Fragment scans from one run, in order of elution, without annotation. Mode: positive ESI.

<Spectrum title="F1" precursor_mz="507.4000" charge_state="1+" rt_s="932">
<mzs>489.3297 448.2870 447.1092 449.1769 395.1384 498.8678 490.2805 423.0854 253.0357 471.0904 421.9203 371.1750 224.8577 405.3107 387.1412 271.1319 462.3792 390.9137 477.3340 471.7634 458.3541 343.1996</mzs>
<intensities>100 73 59 40 36 35 31 23 18 17 16 14 14 14 13 13 13 13 12 11 10 10</intensities>
</Spectrum>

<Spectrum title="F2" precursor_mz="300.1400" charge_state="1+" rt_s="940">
<mzs>283.3491 241.0050 240.1475 281.7483 108.0211 224.9720 243.0337 153.1906 165.1825 265.1219 244.1270 256.1170 141.1503 242.1167 264.0164 212.1747 254.9752 258.0028 269.1270 193.9877 244.9942 199.1834</mzs>
<intensities>100 33 31 25 15 13 12 11 11 10 8 8 8 7 7 7 7 6 5 4 4 4</intensities>
</Spectrum>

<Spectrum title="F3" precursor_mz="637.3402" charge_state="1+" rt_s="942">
<mzs>431.1376 375.0671 367.1954 353.1701 581.1964 385.2096 311.1319 297.0863 337.1868 417.1313 281.1301 431.7535 319.0313 605.3558 315.2000 355.1565 371.1523 229.0901 285.0787 255.1140 375.7656 225.1648</mzs>
<intensities>100 40 12 8 5 4 4 4 4 4 3 2 2 2 2 1 1 1 1 1 1 1</intensities>
</Spectrum>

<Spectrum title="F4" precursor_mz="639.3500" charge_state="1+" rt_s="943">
<mzs>639.3489 432.1783 431.1750 433.1811 368.2071 367.2039 312.1444 311.1412 369.2098 376.1160 338.1962 375.1125 281.1305 337.1930 282.1339 386.2176 313.1465 377.1180 339.1993 385.2140 387.2201 255.0784</mzs>
<intensities>100 30 16 16 11 7 6 6 5 4 4 3 3 3 3 3 2 2 2 2 1 1</intensities>
</Spectrum>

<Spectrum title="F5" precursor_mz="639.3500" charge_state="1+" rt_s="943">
<mzs>432.1554 431.2354 376.1176 375.1611 433.1021 368.2573 377.1047 367.2462 582.3124 386.2321 312.2259 418.2035 338.2683 311.1996 354.2360 337.2421 281.2184 385.2342 417.1795 369.2683 319.0984 282.2050</mzs>
<intensities>100 63 36 35 26 12 8 8 5 4 4 4 4 3 3 3 3 3 3 3 2 2</intensities>
</Spectrum>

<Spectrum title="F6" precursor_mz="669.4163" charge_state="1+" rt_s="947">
<mzs>611.3661 613.2521 609.4404 369.2145 582.2689 651.3812 584.7780 312.3192 583.8619 552.4371 643.8543 359.4323 433.4096 652.5739 557.2314 223.0832 350.1906 633.6952 283.2571 412.9593 635.3677 462.9535</mzs>
<intensities>100 68 9 9 9 7 7 6 6 6 6 5 5 5 4 4 4 4 4 3 3 3</intensities>
</Spectrum>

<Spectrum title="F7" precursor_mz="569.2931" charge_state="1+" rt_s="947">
<mzs>457.1690 401.1069 513.2317 345.0442</mzs>
<intensities>100 19 15 1</intensities>
</Spectrum>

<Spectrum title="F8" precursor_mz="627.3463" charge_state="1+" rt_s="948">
<mzs>469.3137 341.3847 552.5855 569.1058 609.2872 610.6533 542.5270 591.3291 567.2823 589.3304 342.2817 335.2391 314.2545 582.4630 336.3066 570.0931 275.0889 583.6160 564.1292 497.2546 428.3206 459.2747</mzs>
<intensities>100 15 10 10 9 9 8 7 6 4 4 3 3 3 3 3 2 2 2 2 2 2</intensities>
</Spectrum>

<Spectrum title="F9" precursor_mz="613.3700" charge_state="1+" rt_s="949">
<mzs>501.2455 500.2430 557.3087 445.1833 444.1803 556.3058 499.2386 613.3726 443.1791</mzs>
<intensities>100 46 25 10 8 5 5 2 2</intensities>
</Spectrum>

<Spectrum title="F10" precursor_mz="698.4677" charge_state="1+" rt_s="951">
<mzs>515.4627 514.4592 639.4554 638.4521 146.9817 255.2317 499.2384 555.3030 493.4782 492.4761 474.4671 311.2941 475.4689 611.3674 656.5180</mzs>
<intensities>100 91 46 34 22 14 9 7 3 2 2 2 2 1 1</intensities>
</Spectrum>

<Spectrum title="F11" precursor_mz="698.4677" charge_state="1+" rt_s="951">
<mzs>638.4930 639.4612 611.3911 514.4484 515.4864 255.2071</mzs>
<intensities>100 88 7 3 3 3</intensities>
</Spectrum>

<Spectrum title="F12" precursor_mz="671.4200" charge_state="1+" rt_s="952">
<mzs>612.3810 653.2419 611.3645 613.4489 654.4126 615.3129 586.4221 495.5189 510.6034 662.2084 529.3209 642.8219 554.9395 585.5785 608.2789 614.3651 624.7868 628.8452 329.2010 635.2801 414.2309 568.4017</mzs>
<intensities>100 21 20 20 10 8 7 4 4 3 3 3 3 3 3 3 3 3 3 2 2 2</intensities>
</Spectrum>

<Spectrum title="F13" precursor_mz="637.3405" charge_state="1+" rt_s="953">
<mzs>431.1486 637.3330 375.0829 367.2007 353.1584 581.2018 385.2099 311.1569 337.1618 297.0480 417.1498 281.0818 431.8043 319.0807 315.1038 605.3193 371.2156 229.1057 355.2488</mzs>
<intensities>100 56 42 11 7 6 5 5 4 4 4 3 3 3 2 1 1 1 1</intensities>
</Spectrum>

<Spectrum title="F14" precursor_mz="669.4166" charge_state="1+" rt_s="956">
<mzs>611.4373 613.3467 548.5277 650.9213 270.0921 515.1158 476.4446 222.8568 651.6069 423.3687 475.3427 584.9675 625.4486 386.4690 652.4666 637.7006 634.6303 632.3746 557.2250 584.0435 564.5900 583.2961</mzs>
<intensities>100 21 16 12 10 10 9 8 7 7 7 7 7 6 6 6 6 6 5 5 5 4</intensities>
</Spectrum>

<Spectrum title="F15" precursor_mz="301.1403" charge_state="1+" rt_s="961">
<mzs>240.2396 283.1049 245.2198 255.2837 217.1274 177.1975 219.1154 257.0485 205.2642 241.0544</mzs>
<intensities>100 36 13 10 8 7 7 7 6 5</intensities>
</Spectrum>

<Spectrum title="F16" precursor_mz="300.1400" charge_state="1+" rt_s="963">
<mzs>283.2625 241.1717 282.2056 205.2417 264.0653 239.9544 243.0614 281.2436 168.1282 256.7692 257.9648 245.1344 206.0484 285.1734 255.9119 255.2799 226.2803 215.0296 98.9891 111.0407 242.0800 176.9388</mzs>
<intensities>100 44 36 23 18 17 17 16 12 10 8 7 7 6 6 6 6 4 4 3 3 3</intensities>
</Spectrum>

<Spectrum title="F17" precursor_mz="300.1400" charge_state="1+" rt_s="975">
<mzs>283.0985 282.2346 243.0321 242.0536 283.8906 245.1607 208.1927 214.8863 264.0778 238.1387 259.1102 168.1045 254.1956 258.0456 250.3099 211.0398 81.0594 239.0952 232.2809</mzs>
<intensities>100 66 29 28 23 22 17 16 15 14 14 13 10 9 9 7 4 3 3</intensities>
</Spectrum>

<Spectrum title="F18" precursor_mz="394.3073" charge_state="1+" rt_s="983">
<mzs>120.9609 239.1988 257.2153 89.0061 377.3185 237.1945</mzs>
<intensities>100 35 24 6 2 2</intensities>
</Spectrum>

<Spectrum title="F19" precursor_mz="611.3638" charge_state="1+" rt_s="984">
<mzs>499.2400 500.2433 555.3032 443.1777 556.3058 444.1810 501.2460 611.3652</mzs>
<intensities>100 46 28 17 14 7 2 2</intensities>
</Spectrum>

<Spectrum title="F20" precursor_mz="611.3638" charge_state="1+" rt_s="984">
<mzs>555.9744 500.2057 555.3042 554.6908 499.0852</mzs>
<intensities>100 71 64 7 4</intensities>
</Spectrum>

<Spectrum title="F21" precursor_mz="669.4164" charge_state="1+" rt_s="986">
<mzs>611.3832 571.4893 578.9761 403.1742 457.5291 587.2797 568.5504 612.3463 651.3275 652.5815 555.5048 552.6622 625.2999 606.4380 608.9866 584.4052 222.9455</mzs>
<intensities>100 3 3 3 2 2 2 2 2 2 2 1 1 1 1 1 1</intensities>
</Spectrum>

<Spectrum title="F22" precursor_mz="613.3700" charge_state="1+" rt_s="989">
<mzs>501.2456 500.2431 557.3088 445.1835 444.1802 556.3049 499.2401 613.3720 443.1762</mzs>
<intensities>100 46 27 10 8 6 5 2 2</intensities>
</Spectrum>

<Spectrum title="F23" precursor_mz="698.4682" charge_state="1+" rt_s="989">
<mzs>499.2383 555.3041 611.3693 389.0988 443.1583 380.7592 417.1430 364.8043 94.0609 664.6406 130.1022 683.8999 415.8437 90.0243 94.8866 450.8045</mzs>
<intensities>100 75 22 8 7 6 6 6 6 6 6 5 5 5 5 5</intensities>
</Spectrum>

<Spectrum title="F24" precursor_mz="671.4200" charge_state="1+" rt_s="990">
<mzs>612.4113 613.4484 611.6348 553.4215 615.2719 653.6682 559.3516 614.2985 652.5245 625.5510 573.5424 586.0771 431.1294 654.5964 503.5866 487.4238 574.9445 419.1115 497.3716 634.9040 375.2415 498.8958</mzs>
<intensities>100 31 19 15 11 8 6 5 4 4 4 4 4 4 4 4 3 3 3 3 3 3</intensities>
</Spectrum>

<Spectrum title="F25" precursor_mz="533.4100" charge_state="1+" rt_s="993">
<mzs>346.2189 514.3223 347.2035 515.3649 345.2056 274.1898 273.1794 275.1833 292.1986 291.1711 293.1610 111.0946 167.1508 125.1006 185.1909 112.1172 97.1112 168.1752 122.9487 107.0220 126.1572 364.2924</mzs>
<intensities>100 85 80 60 55 38 33 29 26 23 19 16 7 7 5 5 4 3 3 2 1 1</intensities>
</Spectrum>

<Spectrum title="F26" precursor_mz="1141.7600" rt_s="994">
<mzs>611.4109 610.2593 1001.0326 1056.6582 862.6943 531.2728 1037.9108 1084.0385 863.6219 459.0530 836.5300 554.6912 1004.7879 423.5084 405.2910 609.5244 865.0014 888.7159 1081.6427 603.3638 864.3278 1124.8077</mzs>
<intensities>100 52 50 30 28 25 24 24 23 20 19 18 16 16 15 15 15 14 13 13 12 10</intensities>
</Spectrum>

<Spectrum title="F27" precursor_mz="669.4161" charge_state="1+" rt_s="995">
<mzs>611.3722 427.1451 555.9490 613.2521 465.4219 403.1708 428.4596 538.3525 652.2826 402.2617 429.2647 521.3675 383.3395 609.2816 553.3551 401.1732 651.3068 416.9138</mzs>
<intensities>100 10 9 8 6 6 5 4 3 3 3 3 3 3 2 2 2 2</intensities>
</Spectrum>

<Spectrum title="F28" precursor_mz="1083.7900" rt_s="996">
<mzs>553.4757 1007.8604 663.6300 843.6751 1009.5771 806.6736 1026.0115 807.3702 877.5151 825.5067 805.9837 535.1158 978.0811 999.2917 763.6116 1011.9326 1015.6578 554.4939 819.2055 1065.8757 633.4443 1047.9824</mzs>
<intensities>100 63 52 50 46 45 38 37 34 33 31 28 25 24 24 20 20 18 17 16 15 14</intensities>
</Spectrum>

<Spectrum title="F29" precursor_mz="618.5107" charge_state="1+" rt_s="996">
<mzs>531.3616 530.4396 498.3973 601.7001 532.3006 600.4283 587.4382 557.5956 333.3167 387.2226 450.5297 561.0977 293.0666</mzs>
<intensities>100 5 3 3 2 2 1 1 1 1 1 1 1</intensities>
</Spectrum>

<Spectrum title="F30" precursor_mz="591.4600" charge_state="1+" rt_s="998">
<mzs>573.5057 574.4802 533.5284 385.2217 532.3734 387.3091 423.1585 386.3289 555.4990 405.1841 562.7440 582.4249 251.1750 448.3730 554.5845 313.3405 451.3420 548.9836 393.4411 529.1616 531.3582 572.4146</mzs>
<intensities>100 88 78 49 45 27 20 18 11 11 10 8 7 6 6 5 5 5 4 4 4 4</intensities>
</Spectrum>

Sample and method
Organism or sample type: Homo sapiens
Mass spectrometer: LTQ Velos ETD
Sample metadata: material: cerebrospinal fluid; clinical group: reference population, no known metabolic disease; method: LC-MS/MS lipidomics, positive mode
Title: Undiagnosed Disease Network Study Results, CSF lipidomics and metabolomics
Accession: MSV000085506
